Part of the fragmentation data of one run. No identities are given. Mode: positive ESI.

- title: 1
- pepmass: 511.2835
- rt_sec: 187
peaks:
104.1097 | 2,
142.9382 | 46,
184.0705 | 8,
233.0778 | 4,
293.1893 | 8,
311.1983 | 3,
325.2160 | 6,
386.8927 | 4,
434.3365 | 5,
476.2498 | 4,
494.2302 | 8,
494.2466 | 4,
494.2701 | 2,
494.3999 | 4,
494.4192 | 22,
511.2837 | 100
$$$$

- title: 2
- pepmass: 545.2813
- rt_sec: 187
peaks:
183.0411 | 14,
229.0033 | 27,
379.1078 | 15,
435.1711 | 100,
545.2828 | 65
$$$$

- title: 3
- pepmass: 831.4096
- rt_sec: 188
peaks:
184.0728 | 8,
301.1402 | 13,
553.2599 | 100,
813.5534 | 8,
831.4185 | 23
$$$$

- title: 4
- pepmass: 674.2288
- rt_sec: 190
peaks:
329.2433 | 27,
330.2467 | 23,
367.2749 | 6,
614.1839 | 100,
616.1789 | 81,
674.2248 | 44
$$$$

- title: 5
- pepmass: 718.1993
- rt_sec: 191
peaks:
616.1790 | 100,
617.1805 | 13,
659.3743 | 4,
718.1944 | 30
$$$$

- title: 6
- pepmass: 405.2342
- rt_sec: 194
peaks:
323.2268 | 100,
341.2385 | 5,
364.2510 | 11,
405.2309 | 26
$$$$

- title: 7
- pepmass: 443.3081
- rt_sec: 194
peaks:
309.2113 | 79,
323.2258 | 100,
383.2455 | 39
$$$$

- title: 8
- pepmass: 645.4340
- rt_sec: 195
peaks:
301.0775 | 5,
301.1410 | 100,
367.2841 | 14,
585.4009 | 8,
645.4323 | 41
$$$$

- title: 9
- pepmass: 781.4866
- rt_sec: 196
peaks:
437.1931 | 100,
721.4428 | 9,
722.4790 | 4
$$$$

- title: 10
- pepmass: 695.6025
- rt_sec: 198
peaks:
350.3050 | 8,
351.3085 | 100,
580.5361 | 29,
635.4948 | 4,
695.6017 | 36
$$$$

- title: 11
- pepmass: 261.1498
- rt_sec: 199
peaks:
98.9736 | 63,
99.9823 | 25,
140.0025 | 100,
159.0311 | 32,
160.0011 | 91,
201.0818 | 48,
215.1710 | 12,
226.1425 | 25,
243.1271 | 40
$$$$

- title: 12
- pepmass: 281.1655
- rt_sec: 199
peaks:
149.0221 | 61,
150.0268 | 83,
151.0283 | 100,
206.0888 | 8,
207.0898 | 20,
281.1629 | 28
$$$$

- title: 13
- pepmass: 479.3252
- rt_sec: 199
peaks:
59.0627 | 21,
88.1127 | 34,
89.1164 | 10,
140.0743 | 4,
149.0249 | 2,
201.0808 | 2,
279.1689 | 3,
309.2153 | 3,
383.2397 | 4,
391.2916 | 5,
419.1390 | 2,
419.2350 | 2,
443.2720 | 3,
443.3655 | 2,
461.3816 | 27,
479.3276 | 100
$$$$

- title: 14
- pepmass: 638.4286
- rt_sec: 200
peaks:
59.0627 | 15,
353.1898 | 1,
582.2834 | 1,
621.3113 | 2,
636.3925 | 1,
638.4297 | 100
$$$$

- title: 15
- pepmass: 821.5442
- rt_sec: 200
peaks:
219.1752 | 3,
294.1103 | 5,
368.1830 | 4,
456.2216 | 3,
506.1946 | 12,
512.2812 | 2,
562.2610 | 13,
586.3388 | 2,
586.3606 | 2,
618.3222 | 30,
674.3856 | 15,
720.4252 | 2,
720.4484 | 3,
730.4331 | 5,
739.4873 | 2,
748.4670 | 5,
761.4623 | 2,
762.4389 | 4,
804.5247 | 39,
821.5372 | 100
$$$$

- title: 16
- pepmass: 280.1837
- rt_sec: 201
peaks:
121.0284 | 5,
149.0232 | 99,
150.0265 | 100,
205.0849 | 6,
206.0892 | 16
$$$$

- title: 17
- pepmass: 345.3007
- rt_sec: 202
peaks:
57.0723 | 6,
85.1068 | 15,
88.1103 | 5,
97.1005 | 6,
98.9826 | 8,
104.9942 | 7,
109.0999 | 5,
153.0814 | 6,
178.1535 | 5,
180.9830 | 13,
218.8841 | 5,
251.0070 | 11,
253.2505 | 41,
262.9784 | 20,
263.0046 | 14,
271.2599 | 9,
285.1747 | 6,
285.1868 | 6,
304.1446 | 8,
310.1594 | 8,
327.2053 | 9,
327.2774 | 44,
327.2950 | 63,
328.0227 | 8,
328.0826 | 100,
328.2132 | 6,
328.2528 | 9,
329.0115 | 13
$$$$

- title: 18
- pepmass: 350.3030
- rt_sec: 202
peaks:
83.0512 | 1,
88.1141 | 2,
113.0671 | 3,
129.0529 | 1,
184.0207 | 1,
297.9116 | 2,
333.2736 | 9,
333.3045 | 5,
350.3069 | 100
$$$$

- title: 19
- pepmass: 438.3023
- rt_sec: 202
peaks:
112.9996 | 9,
169.0252 | 60,
397.2884 | 8,
421.2712 | 100,
438.2971 | 31
$$$$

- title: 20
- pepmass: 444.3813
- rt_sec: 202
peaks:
59.0623 | 34,
74.1028 | 4,
185.1153 | 7,
301.1629 | 3,
302.1311 | 3,
310.2129 | 5,
315.2583 | 6,
323.2238 | 3,
324.2212 | 7,
324.2383 | 6,
325.2335 | 2,
325.2517 | 3,
384.2455 | 4,
427.2331 | 2,
427.3892 | 2,
444.3808 | 100
$$$$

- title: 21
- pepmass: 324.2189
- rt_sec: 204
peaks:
115.0715 | 6,
148.0293 | 2,
149.0204 | 24,
149.0293 | 7,
205.0842 | 20,
220.9723 | 3,
255.1563 | 3,
279.0884 | 4,
279.1618 | 35,
289.1768 | 3,
289.2021 | 2,
324.2206 | 100
$$$$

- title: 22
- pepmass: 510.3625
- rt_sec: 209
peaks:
104.1081 | 2,
142.0251 | 20,
153.0561 | 5,
184.0723 | 5,
209.1150 | 18,
217.1307 | 3,
297.1328 | 2,
338.3402 | 3,
369.3416 | 47,
417.3311 | 4,
433.3304 | 11,
459.3475 | 7,
475.3418 | 8,
475.3656 | 2,
492.3321 | 6,
492.3618 | 9,
492.4294 | 2,
493.4114 | 3,
510.3579 | 100
$$$$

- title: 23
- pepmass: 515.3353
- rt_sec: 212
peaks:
125.1060 | 2,
231.0968 | 1,
303.2685 | 2,
413.2625 | 4,
414.2682 | 5,
420.3618 | 1,
453.3382 | 15,
455.3197 | 4,
471.3433 | 29,
480.3685 | 2,
515.3353 | 100
$$$$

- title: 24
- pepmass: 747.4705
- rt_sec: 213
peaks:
177.0928 | 7,
184.0740 | 7,
219.1737 | 5,
276.0980 | 10,
294.1110 | 5,
438.1985 | 7,
506.1962 | 36,
544.2498 | 5,
562.2599 | 30,
618.3187 | 100,
674.3665 | 9,
674.3868 | 25,
730.4318 | 13,
730.4587 | 13,
747.4739 | 75
$$$$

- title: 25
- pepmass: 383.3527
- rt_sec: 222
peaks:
67.0569 | 5,
109.1008 | 27,
127.1109 | 5,
301.1403 | 100,
365.3449 | 8
$$$$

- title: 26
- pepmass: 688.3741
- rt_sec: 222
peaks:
105.0693 | 12,
111.0463 | 6,
149.0242 | 22,
150.0242 | 6,
167.0356 | 12,
271.1386 | 10,
279.1548 | 11,
279.1706 | 6,
280.1646 | 9,
285.1708 | 13,
391.2857 | 35,
392.2859 | 38,
393.2845 | 25,
393.3147 | 7,
395.1992 | 10,
403.2161 | 6,
413.2104 | 5,
413.2366 | 5,
431.2271 | 46,
483.1654 | 5,
483.1891 | 13,
483.3810 | 8,
511.2466 | 10,
511.2732 | 6,
549.2737 | 30,
551.2841 | 79,
671.3403 | 100,
688.3659 | 93
$$$$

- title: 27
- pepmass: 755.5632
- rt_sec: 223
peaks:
337.2560 | 6,
355.2591 | 5,
462.2681 | 25,
480.2774 | 100,
498.2894 | 54,
738.5353 | 38,
755.5529 | 54
$$$$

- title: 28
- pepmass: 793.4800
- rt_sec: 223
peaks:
163.1090 | 5,
179.1019 | 3,
184.0706 | 6,
195.0992 | 3,
217.1713 | 2,
219.1728 | 56,
278.1081 | 2,
304.0958 | 9,
322.1003 | 15,
428.1450 | 4,
468.2046 | 3,
484.2156 | 7,
524.2702 | 7,
524.2890 | 8,
540.2718 | 4,
562.2602 | 3,
590.2471 | 2,
616.1825 | 2,
630.3121 | 5,
646.3123 | 11,
702.3809 | 3,
733.1890 | 4,
742.4337 | 5,
759.4454 | 7,
759.4933 | 2,
775.4606 | 11,
775.5076 | 3,
793.4818 | 100
$$$$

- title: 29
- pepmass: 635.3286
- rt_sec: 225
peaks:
163.1114 | 2,
219.1746 | 3,
271.2052 | 1,
279.1154 | 1,
335.1785 | 1,
361.0982 | 2,
417.1653 | 1,
467.1353 | 5,
523.2034 | 11,
579.2629 | 18,
618.1671 | 1,
635.3253 | 100
$$$$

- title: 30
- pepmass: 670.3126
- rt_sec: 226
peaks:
541.1573 | 7,
597.2202 | 20,
653.2822 | 100,
670.3098 | 23
$$$$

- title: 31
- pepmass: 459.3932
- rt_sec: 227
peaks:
59.0613 | 19,
69.0486 | 42,
88.1165 | 28,
301.1418 | 100,
323.2146 | 6,
399.2999 | 12,
403.2213 | 6,
441.2505 | 6,
459.3909 | 80
$$$$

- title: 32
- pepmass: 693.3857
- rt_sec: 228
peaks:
59.0626 | 3,
301.1416 | 5,
302.1453 | 7,
303.1468 | 3,
413.2672 | 11,
414.2722 | 22,
415.2745 | 18,
633.1893 | 3,
693.3799 | 100
$$$$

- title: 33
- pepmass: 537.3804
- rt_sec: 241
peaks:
129.0527 | 14,
147.0628 | 10,
151.0402 | 12,
153.0576 | 10,
281.0472 | 15,
282.0463 | 11,
305.2052 | 10,
365.2307 | 10,
385.2899 | 100,
403.2920 | 20,
403.3073 | 63,
413.3503 | 14,
417.3364 | 77,
431.3547 | 9,
441.3324 | 9,
448.3479 | 57,
449.3259 | 14,
459.3624 | 9,
477.1956 | 10,
477.3489 | 73,
477.3709 | 33,
479.2301 | 10,
504.0921 | 10,
519.3582 | 23,
519.3782 | 30,
520.1456 | 11,
520.3697 | 33,
520.3871 | 10
$$$$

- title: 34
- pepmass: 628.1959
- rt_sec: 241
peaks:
223.0624 | 22,
266.9988 | 17,
281.0517 | 14,
297.0818 | 6,
341.0170 | 13,
355.0692 | 85,
371.1016 | 100,
429.0898 | 14,
445.1198 | 30,
593.1539 | 7,
611.1672 | 5,
611.3007 | 17,
628.1946 | 92
$$$$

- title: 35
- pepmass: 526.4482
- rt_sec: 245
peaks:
88.1130 | 50,
413.2699 | 4,
526.4448 | 100
$$$$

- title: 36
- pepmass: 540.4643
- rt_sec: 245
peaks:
88.1182 | 3,
102.1275 | 59,
253.1003 | 14,
262.1129 | 4,
271.1131 | 3,
297.2910 | 6,
437.2261 | 6,
480.2705 | 6,
496.3162 | 6,
540.4637 | 100
$$$$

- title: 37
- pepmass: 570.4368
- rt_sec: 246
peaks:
127.0393 | 2,
133.0648 | 3,
177.0896 | 28,
184.0837 | 2,
371.2116 | 12,
377.3429 | 4,
387.3119 | 3,
387.3297 | 3,
405.3339 | 16,
421.3340 | 1,
447.3685 | 1,
475.3372 | 3,
479.3662 | 2,
493.3586 | 13,
517.4494 | 3,
535.3593 | 4,
553.3737 | 5,
570.4294 | 100
$$$$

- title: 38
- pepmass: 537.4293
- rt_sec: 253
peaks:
59.0619 | 18,
281.0490 | 1,
282.0473 | 1,
477.2105 | 1,
537.4258 | 100
$$$$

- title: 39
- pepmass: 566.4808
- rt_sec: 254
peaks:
88.1125 | 23,
369.3512 | 55,
479.3745 | 5,
507.2457 | 3,
566.4764 | 100
$$$$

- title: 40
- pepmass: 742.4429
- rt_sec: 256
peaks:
184.0703 | 1,
219.1104 | 1,
219.1727 | 10,
220.1022 | 3,
220.1822 | 1,
305.1217 | 1,
306.1096 | 5,
350.3289 | 1,
351.3442 | 1,
352.3577 | 3,
468.2202 | 1,
521.1509 | 1,
523.3004 | 1,
524.2845 | 5,
579.1392 | 1,
594.1727 | 1,
602.4224 | 1,
638.1631 | 10,
656.1572 | 2,
682.3918 | 1,
686.3794 | 1,
686.4014 | 2,
698.2725 | 1,
725.4725 | 2,
725.5110 | 1,
742.4492 | 100
$$$$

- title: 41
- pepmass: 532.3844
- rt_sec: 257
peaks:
111.0799 | 1,
119.0861 | 1,
129.0583 | 3,
129.0884 | 2,
133.0641 | 1,
134.0697 | 2,
135.1181 | 1,
137.1357 | 2,
141.0872 | 2,
142.1345 | 5,
191.1719 | 1,
193.1941 | 1,
207.1785 | 1,
213.1808 | 4,
223.2103 | 2,
227.1964 | 1,
289.2890 | 3,
307.3002 | 8,
325.3120 | 10,
333.3076 | 6,
351.2846 | 1,
353.2990 | 1,
353.3107 | 9,
370.3377 | 16,
395.3208 | 2,
414.2712 | 4,
515.3646 | 5,
532.3817 | 100
$$$$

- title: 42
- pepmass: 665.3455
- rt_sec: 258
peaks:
119.0862 | 10,
129.0547 | 1,
133.0648 | 10,
209.1425 | 1,
235.1458 | 4,
237.1626 | 16,
243.1073 | 1,
259.1021 | 2,
261.1143 | 1,
277.1022 | 2,
279.1275 | 6,
301.1352 | 3,
307.1160 | 2,
307.1293 | 3,
369.2019 | 2,
395.1897 | 1,
411.1789 | 16,
413.1967 | 3,
429.1889 | 1,
429.2090 | 5,
441.1894 | 10,
515.2769 | 2,
531.2713 | 3,
545.2466 | 6,
545.2740 | 3,
603.1693 | 1,
605.3272 | 2,
665.3466 | 100
$$$$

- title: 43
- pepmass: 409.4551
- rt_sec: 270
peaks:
149.0219 | 30,
150.0253 | 13,
167.0327 | 4,
168.0390 | 2,
241.2637 | 1,
262.1512 | 1,
280.1588 | 3,
392.2869 | 25,
409.4509 | 100
$$$$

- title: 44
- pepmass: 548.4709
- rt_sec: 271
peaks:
88.1113 | 17,
119.0833 | 8,
133.0612 | 3,
133.0721 | 2,
204.9779 | 2,
263.1297 | 4,
317.1042 | 3,
397.1905 | 2,
411.1774 | 3,
443.3452 | 6,
461.3481 | 4,
461.3692 | 12,
461.3895 | 2,
488.3526 | 2,
489.2367 | 4,
489.2562 | 17,
490.3963 | 3,
507.2284 | 5,
513.4394 | 2,
531.2701 | 38,
548.4651 | 100
$$$$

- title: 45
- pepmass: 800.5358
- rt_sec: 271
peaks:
184.0725 | 18,
391.2841 | 6,
392.2852 | 9,
393.2921 | 6,
409.4527 | 4,
410.4551 | 5,
480.2767 | 5,
782.5620 | 100,
783.5877 | 6
$$$$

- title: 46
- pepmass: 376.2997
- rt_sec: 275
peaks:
57.0727 | 3,
88.1129 | 4,
256.9659 | 22,
267.2714 | 19,
291.1889 | 7,
315.9933 | 9,
317.1648 | 7,
341.1828 | 7,
341.2002 | 14,
341.2402 | 19,
341.3054 | 34,
359.1897 | 12,
359.2464 | 5,
359.3179 | 38,
376.2981 | 100
$$$$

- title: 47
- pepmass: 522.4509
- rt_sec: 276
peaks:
88.1121 | 10,
132.1363 | 8,
165.0886 | 6,
184.0703 | 6,
409.3455 | 7,
427.3572 | 8,
445.3684 | 39,
487.3764 | 100,
505.4007 | 12,
522.4531 | 10
$$$$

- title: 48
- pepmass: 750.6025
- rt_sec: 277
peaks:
413.2644 | 100,
750.5968 | 26
$$$$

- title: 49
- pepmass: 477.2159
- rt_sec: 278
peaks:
215.1422 | 12,
223.0519 | 15,
243.1734 | 5,
271.2059 | 18,
279.1150 | 29,
305.0341 | 16,
335.1772 | 56,
361.0972 | 40,
417.1591 | 100,
477.2185 | 6
$$$$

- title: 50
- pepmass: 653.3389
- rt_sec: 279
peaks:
147.1155 | 1,
262.9867 | 2,
323.1819 | 3,
361.0935 | 1,
383.1872 | 1,
413.2692 | 5,
413.2966 | 3,
447.1780 | 9,
566.4549 | 3,
566.4885 | 2,
594.4587 | 2,
616.1710 | 9,
622.3359 | 3,
636.3115 | 9,
653.3359 | 100
$$$$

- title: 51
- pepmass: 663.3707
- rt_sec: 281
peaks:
59.0623 | 2,
184.0758 | 5,
186.0794 | 1,
186.0852 | 1,
259.1664 | 1,
454.1237 | 4,
510.1787 | 1,
603.1562 | 1,
603.2377 | 2,
605.3062 | 7,
605.3355 | 2,
621.2845 | 2,
621.3181 | 6,
622.3145 | 10,
663.3638 | 100
$$$$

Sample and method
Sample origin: Mus musculus
Study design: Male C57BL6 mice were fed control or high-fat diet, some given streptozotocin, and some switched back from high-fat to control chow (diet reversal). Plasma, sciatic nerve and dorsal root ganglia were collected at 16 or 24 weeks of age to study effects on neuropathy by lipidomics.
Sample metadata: time: 24 weeks of age; treatment: high-fat diet; strain: C57BL/6; material: plasma
Dataset: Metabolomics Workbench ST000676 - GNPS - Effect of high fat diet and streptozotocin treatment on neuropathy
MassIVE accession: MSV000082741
